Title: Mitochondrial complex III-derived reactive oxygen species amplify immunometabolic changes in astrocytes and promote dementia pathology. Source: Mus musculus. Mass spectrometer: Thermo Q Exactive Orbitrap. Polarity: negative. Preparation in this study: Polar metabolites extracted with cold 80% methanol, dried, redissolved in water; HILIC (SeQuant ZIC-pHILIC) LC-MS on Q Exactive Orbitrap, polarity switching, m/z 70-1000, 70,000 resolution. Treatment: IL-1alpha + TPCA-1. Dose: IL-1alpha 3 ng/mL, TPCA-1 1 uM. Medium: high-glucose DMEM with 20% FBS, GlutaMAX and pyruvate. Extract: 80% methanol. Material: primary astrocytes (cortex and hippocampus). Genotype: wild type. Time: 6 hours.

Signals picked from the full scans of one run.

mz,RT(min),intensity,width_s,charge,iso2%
344.060,8.84,7.9e4,17,1,-
265.044,8.84,6.0e4,20,-,-
284.051,8.84,5.9e4,21,-,-
202.048,8.84,5.7e4,20,-,-
341.171,8.84,4.8e4,7,-,-
324.075,8.84,4.7e4,22,-,-
205.052,8.84,4.6e4,25,-,-
244.056,8.84,4.5e4,23,-,-
98.949,8.84,4.3e4,4,-,-
201.035,8.84,4.2e4,29,-,-
465.112,8.84,3.7e4,17,-,-
201.113,8.84,3.4e4,26,-,-
260.981,8.84,3.2e4,58,-,-
140.986,8.84,3.2e4,16,-,-
112.052,8.84,3.1e4,74,-,-
313.026,8.84,2.9e4,14,-,-
382.111,8.84,2.7e4,16,-,-
321.067,8.86,3.5e5,22,1,12
308.098,8.86,3.0e5,15,-,-
261.046,8.86,1.1e5,23,-,-
278.043,8.86,7.3e4,18,-,-
159.015,8.86,6.0e4,26,-,-
367.135,8.86,5.1e4,9,-,-
417.187,8.86,3.0e4,15,-,-
90.028,8.90,3.7e5,21,-,-
263.097,8.90,2.2e5,13,1,-
85.029,8.90,2.0e5,22,-,-
208.119,8.90,1.4e5,9,-,-
425.177,8.90,1.1e5,10,1,-
425.190,8.90,9.8e4,10,-,-
198.090,8.90,7.1e4,11,-,-
365.169,8.90,7.0e4,7,-,-
283.166,8.90,6.3e4,7,-,-
83.014,8.90,5.0e4,24,-,-
278.124,8.90,4.8e4,12,-,-
485.199,8.90,4.7e4,10,-,-
225.061,8.90,4.5e4,21,-,-
251.097,8.90,4.1e4,5,-,-
546.227,8.90,4.0e4,7,-,-
304.125,8.90,3.8e4,6,-,-
135.050,8.90,2.9e4,89,-,-
239.077,8.93,2.8e5,22,1,-
464.240,8.93,2.3e5,9,1,-
383.122,8.93,1.7e5,15,1,-
95.014,8.93,8.1e4,18,-,-
182.070,8.93,6.5e4,16,-,-
213.025,8.93,6.2e4,25,-,-
321.140,8.93,4.0e4,10,-,-
119.050,8.93,3.3e4,21,-,-
200.087,8.93,3.2e4,7,-,-
144.030,8.95,3.8e5,21,1,-
126.020,8.95,2.4e5,29,-,-
149.045,8.95,2.4e5,21,-,-
324.093,8.95,1.5e5,12,-,-
319.142,8.95,1.3e5,11,-,-
346.161,8.95,9.0e4,11,-,-
104.035,8.95,6.4e4,20,-,-
443.131,8.95,5.2e4,18,-,-
222.070,8.95,5.1e4,22,-,-
405.103,8.95,4.3e4,18,-,-
82.030,8.95,3.4e4,24,-,-
299.098,8.95,3.4e4,11,-,-
203.067,8.95,3.1e4,7,-,-
171.077,8.95,3.1e4,16,-,-
232.037,8.95,2.8e4,11,-,-
381.143,8.97,4.1e4,13,-,-
259.129,8.99,1.6e5,13,1,-
144.038,8.99,7.7e4,18,-,-
277.073,8.99,5.0e4,20,-,-
276.054,8.99,3.1e4,12,-,-
126.028,8.99,2.8e4,12,-,-
234.975,9.01,3.0e5,9,-,-
231.036,9.01,1.7e5,21,-,-
243.055,9.01,1.4e5,25,-,-
236.971,9.01,1.3e5,7,-,-
269.087,9.01,8.6e4,13,-,-
171.027,9.01,8.4e4,23,-,-
238.025,9.01,7.4e4,18,-,-
272.054,9.01,4.6e4,12,-,-
179.047,9.01,4.3e4,17,-,-
298.033,9.01,3.1e4,15,-,-
197.045,9.01,2.8e4,49,-,-
231.978,9.03,1.5e5,7,-,-
203.056,9.03,1.2e5,22,-,-
146.966,9.03,5.9e4,7,-,-
231.006,9.03,3.0e4,96,-,-
124.007,9.03,3.0e4,12,-,-
277.033,9.05,1.5e5,25,-,-
226.083,9.05,8.7e4,11,-,-
300.025,9.05,4.7e4,26,-,-
215.041,9.05,4.5e4,23,-,-
187.042,9.05,4.4e4,9,-,-
305.054,9.05,4.4e4,10,-,-
150.019,9.05,2.8e4,87,-,-
185.022,9.07,1.1e5,10,-,-
306.968,9.09,1.1e5,15,-,-
175.072,9.11,5.8e4,13,-,-
176.002,9.11,3.4e4,24,-,-
178.960,9.13,5.3e4,15,-,-
359.023,9.13,4.1e4,15,-,-
377.089,9.13,3.3e4,10,-,-
201.035,9.13,3.2e4,31,-,-
238.981,9.15,1.1e5,38,-,-
168.078,9.22,1.3e5,14,-,-
114.936,9.22,3.4e4,31,-,-
507.042,9.22,2.9e4,30,-,-
368.124,9.24,1.8e5,10,-,-
173.093,9.26,3.9e5,12,1,-
158.034,9.26,5.0e4,18,-,-
220.032,9.26,4.4e4,18,-,-
140.010,9.26,4.3e4,23,-,-
255.096,9.26,3.6e4,9,-,-
102.056,9.28,3.1e5,30,1,-
299.048,9.28,7.9e4,17,1,-
337.062,9.28,3.4e4,12,-,-
255.013,9.30,2.7e4,18,-,-
122.025,9.33,3.5e5,17,-,-
172.958,9.33,3.0e5,35,-,-
114.031,9.33,1.8e5,18,-,-
171.066,9.33,1.6e5,18,-,-
232.979,9.33,5.8e4,25,-,-
97.004,9.33,5.6e4,22,-,-
276.995,9.33,4.0e4,20,-,-
193.013,9.33,3.7e4,17,-,-
254.948,9.33,3.3e4,16,-,-
214.995,9.33,3.3e4,14,-,-
201.018,9.33,3.1e4,13,-,-
127.076,9.33,2.9e4,34,-,-
154.947,9.33,2.7e4,18,-,-
238.093,9.35,1.1e5,25,-,-
279.048,9.35,1.1e5,17,-,-
161.009,9.35,4.6e4,16,-,-
134.895,9.35,2.9e4,41,-,-
239.040,9.37,2.7e5,18,1,-
241.093,9.37,2.6e5,18,1,-
323.083,9.37,2.5e5,17,1,13
263.062,9.37,2.3e5,17,1,13
381.051,9.37,1.1e5,17,-,-
321.042,9.37,9.8e4,18,-,-
345.065,9.37,6.8e4,16,-,-
339.115,9.37,6.0e4,12,-,-
399.131,9.37,5.8e4,13,-,-
323.095,9.37,5.6e4,14,-,-
163.061,9.37,5.5e4,28,-,-
157.026,9.37,5.2e4,14,-,-
405.073,9.37,5.0e4,17,1,-
463.054,9.37,4.3e4,18,-,-
361.039,9.37,4.2e4,16,-,-
487.076,9.37,4.1e4,17,1,-
263.074,9.37,3.9e4,20,-,-
159.041,9.37,3.2e4,27,-,-
262.996,9.37,3.1e4,16,-,-
285.045,9.39,1.2e5,18,-,-
156.912,9.39,9.3e4,20,-,-
242.014,9.39,3.4e4,18,-,-
260.998,9.39,3.0e4,16,-,-
181.065,9.41,9.8e4,11,-,-
235.953,9.44,4.4e4,16,-,-
122.025,9.46,3.5e5,10,-,-
272.062,9.46,1.8e5,17,-,-
170.997,9.46,1.5e5,21,-,-
194.906,9.46,9.2e4,17,-,-
239.060,9.46,9.1e4,15,-,-
208.934,9.46,8.4e4,25,-,-
425.040,9.46,6.3e4,34,-,-
455.097,9.46,3.8e4,17,-,-
210.931,9.46,3.1e4,29,-,-
132.868,9.46,2.8e4,42,-,-
209.066,9.54,8.0e4,23,-,-
245.043,9.57,3.2e5,22,1,31
368.124,9.57,2.6e5,13,-,-
447.034,9.57,8.4e4,22,1,-
175.072,9.57,5.7e4,15,-,-
260.981,9.57,5.6e4,11,-,-
117.929,9.57,4.6e4,15,-,-
463.008,9.57,3.6e4,9,-,-
142.025,9.57,3.0e4,46,-,-
223.020,9.59,4.0e5,15,-,-
181.029,9.59,3.9e5,10,-,-
365.031,9.59,2.4e5,31,1,16
305.023,9.59,1.4e5,15,-,-
201.037,9.59,8.0e4,9,-,-
403.057,9.59,7.4e4,13,1,-
282.957,9.59,6.1e4,11,-,-
246.041,9.59,4.9e4,9,-,-
179.035,9.59,4.7e4,13,-,-
141.012,9.59,3.5e4,6,-,-
283.016,9.59,3.4e4,10,-,-
116.928,9.61,4.0e5,21,-,-
261.059,9.61,1.7e5,15,-,-
343.049,9.61,8.8e4,13,1,-
252.066,9.61,7.5e4,10,-,-
171.015,9.61,4.6e4,11,-,-
141.023,9.61,4.1e4,19,-,-
305.010,9.61,3.7e4,10,-,-
387.026,9.61,3.7e4,14,-,-
165.034,9.61,3.6e4,8,-,-
232.094,9.61,3.5e4,6,-,-
320.984,9.61,3.3e4,13,-,-
246.981,9.61,3.0e4,14,-,-
